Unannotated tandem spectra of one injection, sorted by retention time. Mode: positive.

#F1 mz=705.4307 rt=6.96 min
Big peaks (above 30% of base peak) at m/z 705.430.
Small peaks (below 10%) at m/z 89.058	124.080	133.085	177.113	247.206	291.234	365.140	639.389	702.420	702.923.

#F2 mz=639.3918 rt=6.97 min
Big peaks (above 30% of base peak) at m/z 639.389.
Small peaks (below 10%) at m/z 89.059	102.066	121.064	133.085	177.112	247.207	291.235	596.334	636.382	636.882.

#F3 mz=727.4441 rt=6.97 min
Big peaks (above 30% of base peak) at m/z 727.443.
Small peaks (below 10%) at m/z 87.042	89.059	102.068	121.063	124.079	133.085	166.091	177.112	661.402	661.901	662.401	662.902	669.380	683.411	683.912	724.434	724.941.

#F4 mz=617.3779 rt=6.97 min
Big peaks (above 30% of base peak) at m/z 617.375.
Small peaks (below 10%) at m/z 89.058	102.068	121.065	133.085	177.112	247.206	393.973	413.979	415.980	455.994	476.000	477.993	540.010	558.021	574.319	614.367	614.868.

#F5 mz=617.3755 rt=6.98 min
Big peaks (above 30% of base peak) at m/z 617.374.
Small peaks (below 10%) at m/z 89.059	121.063	133.085	247.206	393.974	413.978	455.992	475.998	477.994	540.009	558.019	574.318	614.366	614.868	615.370.

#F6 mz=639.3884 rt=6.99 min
Big peaks (above 30% of base peak) at m/z 639.387.
Small peaks (below 10%) at m/z 89.060	121.063	133.085	247.206	636.381	636.881	637.382.

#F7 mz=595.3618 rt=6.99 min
Big peaks (above 30% of base peak) at m/z 595.360.
Small peaks (below 10%) at m/z 89.058	121.063	133.084	177.112	247.206	291.233	552.309	592.351	592.854	593.354.

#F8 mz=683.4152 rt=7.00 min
Big peaks (above 30% of base peak) at m/z 683.414.
Small peaks (below 10%) at m/z 89.059	124.079	133.086	144.078	147.082	155.097	177.112	209.123	247.208	291.230	341.268	617.373	617.867	618.378	639.386	639.890	657.380	680.409	680.903	681.416.

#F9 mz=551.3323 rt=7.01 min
Big peaks (above 30% of base peak) at m/z 551.332.
Small peaks (below 10%) at m/z 89.058	121.064	133.085	165.087	177.111	247.203	331.173	488.262	508.278	548.320	548.826	549.329.

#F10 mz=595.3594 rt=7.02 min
Big peaks (above 30% of base peak) at m/z 595.358.
Small peaks (below 10%) at m/z 133.084	147.078	177.111	247.204	592.349	592.849	593.359.

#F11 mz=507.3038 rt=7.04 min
Big peaks (above 30% of base peak) at m/z 507.303.
Small peaks (below 10%) at m/z 87.042	89.059	117.089	121.062	133.084	155.069	177.107	188.063	199.089	233.069	247.202	265.128	271.151	277.090	287.147	315.177	331.174	375.199	383.201	419.232	444.233	451.226	463.260	464.260	504.299	504.795	505.300.

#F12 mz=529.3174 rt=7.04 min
Big peaks (above 30% of base peak) at m/z 529.316.
Small peaks (below 10%) at m/z 89.059	111.039	121.062	133.084	149.095	199.088	233.075	247.203	331.170	341.306	342.308	466.247	486.766	495.247	504.301	526.306	526.806	526.975	527.319.

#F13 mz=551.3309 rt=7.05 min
Big peaks (above 30% of base peak) at m/z 551.330.
Small peaks (below 10%) at m/z 89.058	102.064	133.083	165.090	287.148	331.179	347.177	488.264	548.327	548.844	549.333.

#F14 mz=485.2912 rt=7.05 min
Big peaks (above 30% of base peak) at m/z 485.290.
Small peaks (below 10%) at m/z 121.064	139.074	171.061	227.118	257.137	271.149	482.279	482.787	483.281.

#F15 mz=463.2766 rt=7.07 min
Big peaks (above 30% of base peak) at m/z 379.158	397.171	463.276.
Mid-size peaks (10-30%) at m/z 415.182	433.192.
Small peaks (below 10%) at m/z 71.087	121.058	189.042	215.084	271.148	380.160	385.175	398.175	416.189	434.199	444.218	451.206	452.211	460.271	460.766.

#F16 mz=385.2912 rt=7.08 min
Big peaks (above 30% of base peak) at m/z 385.291.
Small peaks (below 10%) at m/z 324.322.

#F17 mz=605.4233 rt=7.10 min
Big peaks (above 30% of base peak) at m/z 605.422.
Small peaks (below 10%) at m/z 177.112	385.188	573.340	573.849	585.346	602.356	602.855	603.354.

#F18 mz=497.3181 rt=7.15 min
Big peaks (above 30% of base peak) at m/z 497.319.
Small peaks (below 10%) at m/z 89.058	379.164	385.175	397.170	415.182	433.192	451.216	477.295	494.308	494.805	495.319.

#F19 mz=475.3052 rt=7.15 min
Big peaks (above 30% of base peak) at m/z 473.344	475.305.
Small peaks (below 10%) at m/z 89.058	133.081	395.137	397.177	413.154	431.154	449.176	472.295	472.802.

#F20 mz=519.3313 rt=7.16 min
Big peaks (above 30% of base peak) at m/z 517.370	519.332.
Small peaks (below 10%) at m/z 133.089	177.112	233.067	379.158	385.173	386.177	395.128	409.119	431.155	449.175	455.132	516.323	516.823	517.297.

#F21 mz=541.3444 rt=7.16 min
Big peaks (above 30% of base peak) at m/z 541.345.
Small peaks (below 10%) at m/z 89.059	133.083	177.111	379.157	397.174	415.178	416.185	433.187	538.333	539.324.

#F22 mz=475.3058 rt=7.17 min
Big peaks (above 30% of base peak) at m/z 473.344	475.304.
Small peaks (below 10%) at m/z 89.060	133.086	159.118	233.067	277.091	395.127	472.297	472.800.

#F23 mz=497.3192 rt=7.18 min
Big peaks (above 30% of base peak) at m/z 497.318.
Small peaks (below 10%) at m/z 89.060	133.084	177.108	233.069	379.158	385.178	397.167	415.177	433.193	494.302	494.808	495.307.

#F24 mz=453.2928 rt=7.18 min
Big peaks (above 30% of base peak) at m/z 453.292.
Small peaks (below 10%) at m/z 89.058	105.032	124.079	133.083	177.111	233.070	275.109	277.096	385.176	386.182	411.173	450.288	450.786.

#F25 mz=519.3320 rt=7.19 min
Big peaks (above 30% of base peak) at m/z 519.331.
Mid-size peaks (10-30%) at m/z 517.370.
Small peaks (below 10%) at m/z 89.055	133.084	177.109	277.090	345.233	385.182	395.132	516.828.

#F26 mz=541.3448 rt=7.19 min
Big peaks (above 30% of base peak) at m/z 541.344.
Small peaks (below 10%) at m/z 89.058	133.084	177.110	345.238	538.333	538.842	539.344.

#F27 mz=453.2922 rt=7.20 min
Big peaks (above 30% of base peak) at m/z 453.292.
Small peaks (below 10%) at m/z 85.099	89.058	133.083	233.065	385.178	428.772	450.285	450.783	451.282.

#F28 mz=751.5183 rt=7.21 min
Big peaks (above 30% of base peak) at m/z 751.519.
Small peaks (below 10%) at m/z 749.507.

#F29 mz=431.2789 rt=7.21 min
Big peaks (above 30% of base peak) at m/z 431.278.
Mid-size peaks (10-30%) at m/z 428.273	428.775	429.319.
Small peaks (below 10%) at m/z 89.058	133.102	189.041.

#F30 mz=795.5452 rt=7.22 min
Big peaks (above 30% of base peak) at m/z 795.546.

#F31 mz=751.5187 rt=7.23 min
Big peaks (above 30% of base peak) at m/z 751.518.
Small peaks (below 10%) at m/z 749.500.

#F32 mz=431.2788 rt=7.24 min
Big peaks (above 30% of base peak) at m/z 431.278.
Mid-size peaks (10-30%) at m/z 428.271	429.310.
Small peaks (below 10%) at m/z 89.058	133.083	233.063	428.772.

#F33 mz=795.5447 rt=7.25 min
Big peaks (above 30% of base peak) at m/z 795.545.

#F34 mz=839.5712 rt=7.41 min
Big peaks (above 30% of base peak) at m/z 839.571.
Small peaks (below 10%) at m/z 839.397.

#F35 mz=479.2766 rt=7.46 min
Big peaks (above 30% of base peak) at m/z 219.002.
Mid-size peaks (10-30%) at m/z 136.997	220.007	237.015	476.312	476.812	477.317.
Small peaks (below 10%) at m/z 172.999	175.013	191.006	192.012	193.062	200.991	293.078.

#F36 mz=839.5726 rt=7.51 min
Big peaks (above 30% of base peak) at m/z 839.572.
Small peaks (below 10%) at m/z 180.989	311.122	415.288	423.253	445.229	446.227	507.197	837.553.

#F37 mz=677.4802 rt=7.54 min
Big peaks (above 30% of base peak) at m/z 677.480.
Small peaks (below 10%) at m/z 184.073	365.138	619.438.

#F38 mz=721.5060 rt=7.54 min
Big peaks (above 30% of base peak) at m/z 721.505.
Small peaks (below 10%) at m/z 663.461	664.473.

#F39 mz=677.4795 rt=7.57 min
Big peaks (above 30% of base peak) at m/z 677.481.
Small peaks (below 10%) at m/z 135.001	184.071	365.132	619.461	620.430	635.401	675.473.

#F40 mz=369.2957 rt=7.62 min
Big peaks (above 30% of base peak) at m/z 369.297.
Small peaks (below 10%) at m/z 324.329.

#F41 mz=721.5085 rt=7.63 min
Big peaks (above 30% of base peak) at m/z 721.506.
Small peaks (below 10%) at m/z 184.069.

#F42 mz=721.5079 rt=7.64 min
Big peaks (above 30% of base peak) at m/z 721.510.
Small peaks (below 10%) at m/z 718.435	719.496.

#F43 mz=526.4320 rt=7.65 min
Big peaks (above 30% of base peak) at m/z 133.083.

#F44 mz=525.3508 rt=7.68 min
Big peaks (above 30% of base peak) at m/z 525.349.
Small peaks (below 10%) at m/z 133.083	522.600.

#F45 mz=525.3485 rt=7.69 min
Big peaks (above 30% of base peak) at m/z 525.350.
Small peaks (below 10%) at m/z 135.001	522.601.

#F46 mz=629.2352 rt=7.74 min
Big peaks (above 30% of base peak) at m/z 261.106	409.126	629.236.
Mid-size peaks (10-30%) at m/z 262.111	507.196.
Small peaks (below 10%) at m/z 410.131	508.207	626.326	627.404.

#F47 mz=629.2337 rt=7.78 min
Big peaks (above 30% of base peak) at m/z 261.107	409.125	629.235.
Mid-size peaks (10-30%) at m/z 410.126	507.198.
Small peaks (below 10%) at m/z 262.116	626.338.

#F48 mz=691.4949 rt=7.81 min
Big peaks (above 30% of base peak) at m/z 691.491.
Small peaks (below 10%) at m/z 689.473.

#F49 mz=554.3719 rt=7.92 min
Big peaks (above 30% of base peak) at m/z 554.370.
Small peaks (below 10%) at m/z 551.625	552.635.

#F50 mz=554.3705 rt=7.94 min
Big peaks (above 30% of base peak) at m/z 554.370.
Small peaks (below 10%) at m/z 517.326	551.387	551.633	552.637.

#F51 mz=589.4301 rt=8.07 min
Big peaks (above 30% of base peak) at m/z 589.429.
Small peaks (below 10%) at m/z 219.754	519.259.

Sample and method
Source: Homo sapiens
Acquired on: maXis
Preparation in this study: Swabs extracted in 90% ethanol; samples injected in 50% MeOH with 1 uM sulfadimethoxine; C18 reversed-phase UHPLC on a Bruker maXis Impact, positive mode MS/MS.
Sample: clinical group: pregnant; treatment: after probiotic supplement; method: C18 RP-UHPLC, positive, Bruker maXis Impact; material: vaginal swab
Dataset: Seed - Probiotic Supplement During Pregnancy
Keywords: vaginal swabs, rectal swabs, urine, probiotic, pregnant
